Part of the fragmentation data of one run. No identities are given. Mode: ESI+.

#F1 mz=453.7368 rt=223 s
230.0762 , 1000
184.0694 , 913
451.2273 , 841
202.0808 , 800
229.1511 , 734
120.0788 , 618
417.2458 , 555
343.1601 , 546
86.0946 , 510
452.2350 , 500
201.1234 , 486
173.1290 , 468
212.1006 , 465
271.1715 , 450
230.1557 , 428
254.1561 , 408
143.1161 , 383
418.2437 , 359

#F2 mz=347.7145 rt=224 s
251.1488 , 1000
223.1533 , 696
110.0690 , 671
344.1716 , 333
86.0947 , 320
178.1312 , 289
302.1601 , 232
132.1000 , 211
233.1371 , 183
252.1517 , 139
120.0789 , 117
268.1755 , 101
242.1508 , 85
345.1747 , 80
136.0725 , 72
207.1105 , 71
250.1650 , 71
224.1558 , 70

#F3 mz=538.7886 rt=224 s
233.1626 , 1000
120.0795 , 655
474.2630 , 388
215.1367 , 379
261.1576 , 318
277.1149 , 316
361.1793 , 235
243.1363 , 230
201.1223 , 201
197.1295 , 188
538.7872 , 183
86.0916 , 177
166.0849 , 159
293.1116 , 148
169.0975 , 135
263.1365 , 128
342.1983 , 121
132.0986 , 120

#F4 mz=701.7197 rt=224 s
701.7194 , 1000
215.1380 , 201
696.0389 , 155
229.1526 , 152
472.2538 , 112
490.2665 , 106
698.3525 , 93
695.7192 , 93
120.0813 , 84
470.2763 , 84
271.1356 , 78
699.3793 , 77
473.2348 , 75
696.7061 , 71
638.6959 , 71
491.2562 , 63
627.6702 , 62
445.2276 , 62

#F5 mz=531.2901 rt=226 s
215.1376 , 1000
120.0792 , 137
216.1398 , 78
217.0793 , 74
362.2028 , 58
229.1506 , 52
424.2210 , 46
245.1261 , 46
350.6845 , 38
159.0872 , 36
189.0894 , 35
171.1112 , 35
217.1312 , 34
132.0992 , 34
143.1131 , 31
187.1431 , 30
166.0830 , 29
410.2269 , 29

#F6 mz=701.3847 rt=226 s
701.3795 , 1000
215.1361 , 400
699.3792 , 297
472.2490 , 259
698.4005 , 247
698.3146 , 203
698.5164 , 181
136.0759 , 177
377.1774 , 169
230.1204 , 168
384.2234 , 157
460.2548 , 150
698.9779 , 141
470.2558 , 130
343.1557 , 130
490.2627 , 129
699.4493 , 127
500.3202 , 127

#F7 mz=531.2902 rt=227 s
215.1381 , 1000
120.0788 , 141
216.1400 , 101
187.1411 , 99
362.2061 , 94
350.6872 , 56
229.1580 , 52
531.2890 , 51
201.1211 , 49
472.7480 , 45
159.0924 , 44
313.1531 , 43
286.1364 , 42
318.1758 , 42
226.1190 , 38
217.1361 , 37
368.7025 , 35
231.1662 , 34

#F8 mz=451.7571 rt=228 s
173.1267 , 1000
254.1600 , 273
201.1211 , 239
351.6985 , 203
174.1298 , 169
417.2399 , 146
401.2292 , 133
184.0706 , 111
237.1329 , 107
230.0740 , 96
384.2006 , 91
120.0785 , 88
302.1700 , 76
449.2395 , 72
288.1985 , 71
86.0955 , 64
202.0818 , 63
229.1518 , 55

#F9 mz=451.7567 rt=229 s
173.1264 , 1000
254.1582 , 245
351.6971 , 160
373.2315 , 114
237.1320 , 112
401.2285 , 105
384.2007 , 101
201.1247 , 97
120.0818 , 76
229.1513 , 74
174.1260 , 66
302.1668 , 57
449.2373 , 56
185.1040 , 56
352.2057 , 55
195.1106 , 52
86.0941 , 52
217.1328 , 51

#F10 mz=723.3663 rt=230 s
607.8196 , 1000
689.1052 , 722
608.3186 , 685
689.5117 , 597
721.5710 , 465
720.3878 , 414
721.3373 , 395
689.3091 , 366
201.1199 , 358
247.1251 , 309
721.8281 , 289
496.2827 , 282
397.2032 , 274
120.0797 , 254
721.3988 , 241
229.1186 , 232
688.9009 , 232
608.8250 , 199

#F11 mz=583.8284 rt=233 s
229.1519 , 1000
526.2936 , 780
189.1211 , 553
325.1855 , 540
212.0977 , 520
324.1446 , 496
200.0998 , 481
581.3203 , 452
296.1460 , 425
498.3029 , 418
317.1778 , 361
385.2233 , 342
228.1343 , 329
413.2109 , 320
263.1365 , 318
566.3204 , 318
453.2500 , 317
454.2468 , 306

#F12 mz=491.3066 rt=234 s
263.1376 , 1000
284.1222 , 859
468.3610 , 622
203.1380 , 463
102.0528 , 431
120.0791 , 397
201.1191 , 318
264.1419 , 301
215.1332 , 301
397.2087 , 266
486.2575 , 244
86.0941 , 221
229.1210 , 213
369.2096 , 210
155.0803 , 202
302.1520 , 198
279.1688 , 195
383.2730 , 193

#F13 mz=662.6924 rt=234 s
662.6931 , 1000
173.0905 , 543
145.0946 , 429
415.2517 , 247
660.3763 , 226
605.3373 , 167
215.1373 , 155
419.1520 , 147
458.2358 , 138
473.2451 , 129
659.8442 , 121
197.1260 , 107
416.2534 , 103
448.2508 , 92
579.8122 , 88
299.1673 , 87
288.0793 , 76
537.2183 , 73

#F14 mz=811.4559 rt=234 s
811.4532 , 1000
680.3607 , 449
323.2085 , 205
567.2734 , 178
351.2031 , 170
155.0785 , 165
215.1395 , 161
681.3750 , 143
229.1540 , 139
252.1285 , 123
652.3627 , 98
433.1623 , 94
247.1161 , 87
216.0951 , 82
420.2308 , 82
294.1759 , 77
657.3813 , 77
809.4707 , 75

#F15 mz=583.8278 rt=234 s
581.6661 , 1000
581.3309 , 877
581.9992 , 513
233.1469 , 326
129.1016 , 294
226.1165 , 256
215.1369 , 243
229.1532 , 216
228.1301 , 160
286.1749 , 158
324.1437 , 142
515.2169 , 135
341.2217 , 134
175.0851 , 128
398.2666 , 122
120.0823 , 119
359.2220 , 117
386.1815 , 111

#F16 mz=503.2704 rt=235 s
329.1446 , 1000
201.1223 , 940
397.2057 , 820
214.1171 , 750
120.0788 , 539
230.0762 , 459
451.2270 , 431
288.2011 , 416
169.0950 , 360
503.2653 , 309
229.1532 , 301
379.1939 , 237
417.2448 , 233
186.1219 , 229
197.0934 , 211
229.1143 , 207
312.1222 , 187
308.1946 , 166

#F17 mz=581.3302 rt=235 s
581.3289 , 1000
233.1470 , 209
129.1010 , 188
556.7844 , 143
517.3370 , 142
575.6545 , 130
496.3629 , 106
226.1214 , 101
537.6302 , 80
229.1534 , 80
398.2777 , 71
186.1221 , 68
548.7719 , 63
243.1494 , 61
575.9846 , 59
511.3613 , 58
579.7524 , 55
486.2536 , 53

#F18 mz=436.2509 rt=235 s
129.0997 , 1000
386.1766 , 944
279.1692 , 885
166.0840 , 639
270.1797 , 562
143.1161 , 544
157.0984 , 525
86.0944 , 424
171.1121 , 282
369.1497 , 268
226.1225 , 262
387.1804 , 240
336.1903 , 234
271.1491 , 224
84.0423 , 198
314.1906 , 179
229.1543 , 175
398.2764 , 174

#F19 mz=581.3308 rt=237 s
581.3351 , 1000
129.0979 , 271
215.1365 , 254
547.7798 , 251
132.1007 , 188
226.1161 , 187
86.0944 , 175
233.1497 , 172
201.1215 , 168
579.7580 , 164
386.1794 , 160
496.3761 , 157
446.7892 , 149
263.1367 , 145
120.0770 , 137
412.2886 , 135
499.3262 , 131
497.3595 , 126

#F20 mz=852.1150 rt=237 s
852.1207 , 1000
850.4441 , 106
849.4516 , 65
247.1373 , 63
849.4081 , 59
849.9777 , 58
848.6503 , 51
841.8474 , 50
721.3530 , 49
849.9247 , 48
843.3706 , 47
844.0364 , 44
849.8426 , 44
215.1375 , 43
844.3823 , 43
843.4414 , 43
496.2286 , 42
702.9151 , 42

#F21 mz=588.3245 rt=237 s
233.1620 , 1000
120.0777 , 684
261.1581 , 511
588.3240 , 485
573.3378 , 442
229.1508 , 302
460.2494 , 268
215.1378 , 240
515.7792 , 228
344.1823 , 225
199.1768 , 223
234.1659 , 196
243.1344 , 193
457.2667 , 186
390.2005 , 186
262.1636 , 176
575.3372 , 173
574.3279 , 171

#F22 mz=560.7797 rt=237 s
380.1453 , 1000
223.1066 , 962
251.0979 , 797
242.1477 , 794
398.1673 , 763
132.0994 , 547
287.1330 , 379
231.1691 , 356
299.1757 , 292
136.0747 , 289
159.0894 , 275
129.1000 , 267
224.1128 , 267
120.0784 , 246
493.2230 , 242
86.0945 , 224
166.0840 , 220
497.2362 , 215

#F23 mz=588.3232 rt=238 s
233.1639 , 1000
261.1585 , 640
573.3326 , 577
120.0784 , 563
588.3234 , 481
460.2480 , 236
234.1655 , 213
574.3339 , 190
494.2631 , 148
515.7874 , 135
243.1321 , 130
529.7825 , 119
229.1532 , 117
118.0827 , 110
86.0956 , 99
504.2432 , 98
390.1980 , 98
458.2368 , 98

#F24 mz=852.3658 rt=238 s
852.3719 , 1000
849.4323 , 169
229.1495 , 122
843.8825 , 100
843.1282 , 92
808.0026 , 89
848.8976 , 83
616.3552 , 77
849.8822 , 72
850.4468 , 71
848.6117 , 70
846.1157 , 66
204.0852 , 66
622.3213 , 65
848.5087 , 65
754.2271 , 65
521.2663 , 64
691.7438 , 62

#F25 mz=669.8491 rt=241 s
120.0788 , 1000
313.1518 , 646
166.0862 , 606
669.8505 , 426
539.2457 , 407
587.3116 , 290
314.1612 , 268
355.2635 , 246
374.1711 , 223
513.7784 , 219
215.1368 , 205
667.3412 , 204
329.1430 , 199
229.1559 , 196
667.8570 , 173
400.7215 , 162
667.4075 , 160
155.0797 , 158

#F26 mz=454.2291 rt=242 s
230.0757 , 1000
343.1601 , 935
229.1545 , 708
132.1003 , 441
120.0788 , 411
202.0800 , 294
114.0530 , 293
86.0943 , 284
272.1588 , 249
277.1187 , 247
344.1643 , 190
201.1223 , 174
184.0689 , 161
113.0683 , 158
233.1649 , 148
230.1542 , 144
417.1757 , 134
227.1736 , 125

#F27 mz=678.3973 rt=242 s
678.3945 , 1000
675.2980 , 542
227.1725 , 354
120.0798 , 269
263.1360 , 268
159.0883 , 261
229.1529 , 258
199.1808 , 253
675.3996 , 237
215.1353 , 226
675.3622 , 215
675.1016 , 208
669.3112 , 182
675.4973 , 179
674.9096 , 173
173.1283 , 170
676.0922 , 166
676.3940 , 163

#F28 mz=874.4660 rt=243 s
464.2148 , 1000
279.1324 , 749
674.3506 , 727
874.4591 , 640
872.1540 , 558
872.3816 , 481
465.2218 , 338
872.6189 , 293
528.2416 , 258
675.3432 , 233
871.8765 , 210
871.4735 , 206
458.2354 , 193
867.8554 , 189
160.0876 , 169
557.3192 , 163
870.8661 , 162
215.1382 , 154

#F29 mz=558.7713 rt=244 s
558.7668 , 1000
229.1549 , 542
314.1724 , 315
509.2371 , 206
313.1843 , 188
185.1246 , 185
120.0791 , 176
243.1309 , 173
509.7313 , 167
242.1506 , 158
215.1349 , 137
132.1041 , 135
301.1500 , 132
157.1355 , 129
245.1883 , 127
426.2701 , 117
298.1553 , 114
315.1712 , 109

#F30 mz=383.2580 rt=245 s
304.2083 , 1000
304.7090 , 342
113.0607 , 170
97.0636 , 147
246.1677 , 132
326.6783 , 132
112.0843 , 125
200.1953 , 116
86.0996 , 98
305.2250 , 92
304.7380 , 88
160.0922 , 85
200.1074 , 85
128.1082 , 83
238.0972 , 83
372.6662 , 81
313.0677 , 78
102.0530 , 76

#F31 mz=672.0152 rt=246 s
263.1357 , 1000
229.1527 , 527
323.1725 , 510
669.3649 , 387
669.7007 , 357
252.1330 , 237
670.3901 , 225
412.2560 , 194
600.3313 , 170
669.1133 , 166
205.1172 , 158
357.1722 , 158
427.2526 , 158
132.1008 , 156
562.3044 , 151
229.1197 , 148
669.8752 , 148
434.7250 , 147

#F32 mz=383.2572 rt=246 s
304.2123 , 1000
83.0459 , 496
304.7131 , 317
298.1418 , 219
336.1585 , 205
318.2278 , 203
120.0785 , 195
121.0835 , 184
300.2116 , 173
268.1687 , 158
264.0764 , 141
102.0545 , 132
172.1271 , 132
84.0511 , 131
350.2046 , 126
84.0788 , 122
151.9821 , 122
145.0470 , 119

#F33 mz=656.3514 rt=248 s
377.1461 , 1000
349.1498 , 412
378.1437 , 393
120.0779 , 246
230.0733 , 215
592.8525 , 214
86.0957 , 206
413.2369 , 198
548.7972 , 193
201.1236 , 184
350.1558 , 181
462.2249 , 170
654.3045 , 165
436.7616 , 164
519.2896 , 159
527.3290 , 159
215.1374 , 150
593.3500 , 147

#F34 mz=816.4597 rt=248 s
816.4603 , 1000
428.2494 , 306
614.3253 , 258
596.3187 , 250
501.2397 , 224
615.3355 , 206
300.1695 , 182
727.4135 , 181
272.1755 , 172
315.1629 , 172
483.2389 , 171
586.3423 , 135
709.3995 , 124
517.3014 , 119
203.1400 , 101
255.1460 , 101
410.2461 , 98
473.2619 , 91

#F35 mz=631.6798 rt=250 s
631.6771 , 1000
229.1554 , 181
263.1349 , 149
286.1355 , 106
215.1366 , 95
147.1093 , 93
278.1524 , 89
318.1748 , 83
104.0516 , 77
505.8005 , 75
120.0781 , 68
166.0848 , 59
629.2419 , 56
116.0699 , 55
498.3004 , 53
448.2916 , 49
371.2247 , 48
261.1564 , 48

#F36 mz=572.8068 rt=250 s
273.1320 , 1000
301.1267 , 634
229.1541 , 519
258.1413 , 508
257.1473 , 468
245.1272 , 427
414.2117 , 427
216.1400 , 375
362.2051 , 347
215.1419 , 295
370.2295 , 292
572.8044 , 292
129.1019 , 271
265.1525 , 269
555.7893 , 256
120.0778 , 255
342.2032 , 237
86.0940 , 230

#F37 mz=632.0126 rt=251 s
632.0096 , 1000
229.1543 , 599
173.1288 , 171
201.1275 , 161
147.1087 , 142
159.0884 , 139
263.1369 , 125
630.3226 , 123
598.3928 , 118
187.1020 , 106
504.2143 , 106
200.1422 , 105
219.1349 , 105
233.1656 , 103
545.0323 , 98
215.1369 , 96
104.0529 , 95
564.8240 , 95

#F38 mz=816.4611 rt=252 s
816.4621 , 1000
614.3314 , 443
428.2491 , 436
501.2471 , 384
596.3193 , 324
272.1734 , 310
297.1545 , 251
483.2307 , 249
315.1648 , 241
586.3342 , 214
400.2549 , 206
727.4096 , 203
300.1693 , 197
287.1706 , 192
159.0895 , 172
615.3278 , 166
410.2426 , 160
517.2957 , 160

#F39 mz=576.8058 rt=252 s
219.1472 , 1000
120.0794 , 500
576.8058 , 448
247.1441 , 421
362.2057 , 375
564.3110 , 323
300.1552 , 220
245.1251 , 200
229.1167 , 152
217.1298 , 120
565.3178 , 118
201.1208 , 114
363.2063 , 103
385.2446 , 103
417.2505 , 98
361.1941 , 89
220.1493 , 89
288.2024 , 84

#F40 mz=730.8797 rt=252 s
504.2818 , 1000
187.1446 , 658
730.8689 , 512
728.0642 , 364
505.2774 , 286
339.2011 , 237
344.1896 , 233
259.1031 , 202
567.3034 , 201
229.1528 , 199
415.2587 , 189
562.3262 , 177
728.9178 , 160
722.3756 , 159
645.3031 , 153
201.1287 , 150
539.2615 , 144
539.3211 , 142

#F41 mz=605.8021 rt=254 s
120.0782 , 1000
166.0849 , 375
229.1501 , 347
428.2841 , 290
591.3517 , 246
313.1554 , 230
263.1412 , 175
249.1211 , 166
487.2166 , 158
231.1088 , 146
342.2012 , 142
229.1151 , 139
539.2448 , 133
259.1109 , 130
199.1814 , 121
216.0874 , 114
392.1432 , 113
458.2305 , 108

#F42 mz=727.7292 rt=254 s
187.1417 , 1000
215.1372 , 461
727.7294 , 410
188.1450 , 201
330.1620 , 141
657.3822 , 66
377.1454 , 64
229.1270 , 62
230.0778 , 60
331.1664 , 54
101.0687 , 54
657.8835 , 49
316.1470 , 47
229.1512 , 47
721.3864 , 44
212.1012 , 43
444.2047 , 43
426.1938 , 42

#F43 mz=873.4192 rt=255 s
643.2598 , 1000
572.2181 , 882
501.1774 , 552
756.3423 , 360
388.0969 , 264
871.8721 , 230
573.2155 , 203
502.1820 , 189
644.2443 , 151
871.3850 , 151
473.1918 , 140
263.1378 , 123
120.0736 , 118
870.4062 , 114
159.0911 , 112
757.3325 , 94
871.6690 , 93
129.0994 , 89

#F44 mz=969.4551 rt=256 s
969.4466 , 1000
852.3661 , 153
967.4996 , 130
219.1088 , 127
620.2635 , 121
705.3077 , 121
618.2804 , 113
597.2581 , 112
953.4398 , 102
907.6533 , 101
480.1960 , 96
642.3810 , 94
316.0950 , 92
802.9150 , 85
822.9016 , 85
673.2906 , 83
476.2582 , 82
266.2137 , 81

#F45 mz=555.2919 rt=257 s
276.1331 , 1000
120.0787 , 559
229.1543 , 451
165.1016 , 276
389.2147 , 221
230.1564 , 137
213.1571 , 128
248.1375 , 127
227.1696 , 122
390.2161 , 117
280.1729 , 115
277.1328 , 113
326.2472 , 106
279.1700 , 102
187.1077 , 87
219.1485 , 83
136.0742 , 80
259.1074 , 79

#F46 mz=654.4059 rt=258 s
342.2107 , 1000
341.2216 , 880
441.2671 , 611
440.2877 , 601
229.1508 , 587
343.2054 , 528
229.1205 , 512
215.1366 , 458
570.3760 , 352
228.1323 , 290
129.0978 , 274
297.1840 , 250
568.2849 , 235
279.1662 , 225
500.2227 , 225
263.1405 , 223
372.7288 , 220
300.1567 , 214

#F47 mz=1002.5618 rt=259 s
1002.5603 , 1000
782.4173 , 553
913.5190 , 309
800.4286 , 261
373.1871 , 254
669.3356 , 214
783.4215 , 206
801.4321 , 181
517.2964 , 181
914.5193 , 176
687.3472 , 166
630.3819 , 164
486.2694 , 147
543.2907 , 126
428.2507 , 124
895.5023 , 111
600.3175 , 108
670.3325 , 105

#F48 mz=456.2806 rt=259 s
229.1531 , 1000
173.1266 , 534
201.1229 , 519
242.1492 , 443
370.2112 , 320
230.1654 , 187
314.2037 , 186
442.2687 , 178
240.0970 , 152
86.0923 , 150
239.1118 , 129
243.1500 , 110
143.1155 , 106
439.2726 , 103
214.1471 , 101
422.2112 , 99
257.1260 , 95
398.1989 , 95

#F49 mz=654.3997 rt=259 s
342.2004 , 1000
229.1182 , 779
201.1216 , 542
548.7971 , 353
441.2660 , 338
159.0920 , 332
215.1384 , 251
244.1053 , 244
187.1011 , 241
654.3965 , 236
120.0748 , 227
570.3554 , 223
539.2740 , 217
525.2845 , 211
277.1259 , 209
434.2695 , 206
359.1699 , 193
442.2760 , 190

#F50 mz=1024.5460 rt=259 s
1024.5397 , 1000
502.2978 , 111
266.1434 , 101
318.1831 , 98
389.2133 , 92
113.0639 , 90
1014.7927 , 89
814.7341 , 87
729.4148 , 81
1015.4104 , 76
533.2815 , 75
682.7772 , 74
1020.4682 , 73
229.1679 , 72
748.3927 , 72
948.8736 , 72
1022.2664 , 72
155.0804 , 70

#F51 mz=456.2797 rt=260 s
229.1544 , 1000
173.1274 , 662
242.1507 , 439
370.2075 , 313
201.1215 , 160
86.0946 , 153
101.0688 , 150
263.1360 , 126
120.0766 , 110
257.1202 , 106
202.1158 , 104
129.1002 , 102
131.1168 , 81
84.0416 , 81
227.0990 , 80
230.1560 , 75
85.0453 , 73
425.2621 , 68

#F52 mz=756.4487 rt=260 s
556.3298 , 1000
397.2455 , 500
197.1267 , 465
557.3325 , 353
425.2438 , 313
298.1793 , 271
310.2129 , 261
510.3240 , 192
169.1326 , 179
482.3368 , 170
263.1401 , 166
229.1162 , 137
756.4486 , 136
230.1528 , 120
215.1365 , 116
229.1541 , 110
360.2100 , 110
379.2339 , 108

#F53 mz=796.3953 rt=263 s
437.2065 , 1000
229.1539 , 722
583.2873 , 240
213.0863 , 236
572.2670 , 208
215.1381 , 196
486.2239 , 192
169.1320 , 175
360.1937 , 175
344.1262 , 173
136.0684 , 164
86.0947 , 150
159.0919 , 143
794.3880 , 141
438.2137 , 132
569.2418 , 131
568.2410 , 126
343.1573 , 125

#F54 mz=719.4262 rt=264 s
472.2571 , 1000
359.1732 , 880
246.0912 , 742
571.3249 , 671
719.4265 , 648
229.1530 , 457
458.2436 , 333
543.3330 , 283
572.3268 , 206
440.2860 , 205
360.1725 , 193
358.2124 , 174
228.1313 , 171
570.3554 , 165
444.2575 , 164
341.2106 , 151
459.2481 , 151
104.0508 , 144

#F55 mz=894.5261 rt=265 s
894.5347 , 1000
229.1527 , 609
666.3807 , 534
667.3790 , 221
496.3123 , 207
553.2996 , 175
638.3867 , 132
648.3656 , 116
528.2846 , 113
841.8966 , 102
230.1674 , 99
892.4877 , 95
497.3119 , 94
480.2334 , 91
544.2570 , 88
715.4022 , 86
752.5278 , 81
875.4708 , 78

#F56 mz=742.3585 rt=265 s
215.1369 , 1000
742.3633 , 741
576.2939 , 246
739.3790 , 208
477.2245 , 202
466.2357 , 200
740.4440 , 185
722.7583 , 179
472.2357 , 178
612.2993 , 173
279.1279 , 171
243.1420 , 162
739.5615 , 151
729.9393 , 142
733.5373 , 136
254.1531 , 123
465.2170 , 121
478.2435 , 121

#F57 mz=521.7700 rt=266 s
120.0765 , 1000
263.1388 , 466
279.1708 , 269
267.1335 , 193
389.2662 , 189
215.1232 , 165
512.7563 , 157
129.1045 , 141
411.1838 , 118
218.1421 , 114
131.0430 , 106
264.1424 , 106
360.1512 , 105
217.1331 , 104
433.4591 , 99
121.0823 , 95
247.1296 , 93
342.2036 , 93

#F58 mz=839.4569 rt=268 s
839.4558 , 1000
570.8195 , 140
229.1553 , 137
837.4061 , 124
376.2289 , 122
726.1561 , 120
741.3896 , 118
288.1237 , 113
742.5563 , 110
717.7620 , 109
327.1241 , 108
310.1555 , 105
144.1304 , 104
719.3010 , 104
703.8565 , 104
202.0848 , 99
835.3953 , 96
331.1466 , 95

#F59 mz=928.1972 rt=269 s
928.2017 , 1000
926.5327 , 104
904.0738 , 78
229.1549 , 76
925.4392 , 74
413.2410 , 62
765.3102 , 58
699.4091 , 58
839.7350 , 57
924.9718 , 57
742.9750 , 55
924.0395 , 55
919.9298 , 54
856.7861 , 52
816.1031 , 52
906.4332 , 52
840.4843 , 51
924.4185 , 51

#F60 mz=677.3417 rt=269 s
349.1499 , 1000
677.3354 , 623
202.0820 , 576
120.0781 , 405
448.2131 , 320
564.3072 , 280
331.1394 , 237
350.1534 , 223
669.3191 , 209
576.8041 , 199
219.1469 , 186
321.1575 , 186
174.0860 , 171
417.2458 , 162
668.8262 , 133
184.0707 , 130
668.3329 , 127
565.3016 , 112

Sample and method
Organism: Homo sapiens
Instrument: maXis
Preparation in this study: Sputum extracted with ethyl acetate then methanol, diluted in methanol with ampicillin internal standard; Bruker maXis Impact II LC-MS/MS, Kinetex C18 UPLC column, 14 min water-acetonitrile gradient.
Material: sputum
Clinical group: cystic fibrosis
Method: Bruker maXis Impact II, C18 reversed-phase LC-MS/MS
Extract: ethyl acetate and methanol
Title: Longitudinal CF Sputum Samples
Keywords: Cystic Fibrosis
